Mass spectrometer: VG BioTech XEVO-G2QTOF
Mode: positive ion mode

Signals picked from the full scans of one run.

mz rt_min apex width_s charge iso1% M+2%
197.048 1.74 2.9e2 1 - - -
215.018 1.74 5.7e2 1 - - -
205.949 1.74 7.3e2 1 - - -
141.958 1.74 5.7e2 1 - - -
327.971 1.74 3.7e2 1 - - -
157.009 1.74 3.7e2 1 - - -
257.948 1.74 3.6e2 1 - - -
327.963 1.74 3.0e2 3 - - -
256.961 1.74 6.9e2 1 - - -
401.952 1.75 4.0e2 3 - - -
111.007 1.75 3.9e2 1 - - -
263.087 1.75 3.4e2 1 - - -
179.049 1.75 3.2e2 2 - - -
157.013 1.75 5.3e2 1 - - -
358.104 1.76 8.4e2 1 - - -
263.091 1.76 4.2e2 1 - - -
233.948 1.76 5.6e2 1 - - -
231.978 1.76 3.2e2 0 - - -
188.950 1.76 3.8e2 1 - - -
401.958 1.76 5.7e2 0 - - -
213.964 1.77 3.2e2 1 - - -
361.955 1.77 4.8e2 4 - - -
158.045 1.77 3.0e2 1 - - -
198.046 1.77 3.1e2 1 - - -
308.096 1.77 3.8e2 2 - - -
256.961 1.78 4.5e2 0 - - -
304.953 1.78 4.1e2 1 - - -
286.946 1.78 4.3e2 1 - - -
111.008 1.78 4.6e2 0 - - -
401.957 1.78 4.7e2 1 - - -
308.086 1.78 3.4e2 3 - - -
215.937 1.79 3.0e2 3 - - -
213.962 1.79 4.7e2 1 - - -
213.965 1.79 5.1e2 3 - - -
146.063 1.80 3.3e2 4 - - -
411.006 1.80 3.4e2 2 - - -
141.956 1.80 3.5e2 1 - - -
158.964 1.80 3.4e2 1 - - -
139.003 1.80 7.8e2 2 1 13 -
256.960 1.81 6.4e2 2 - - -
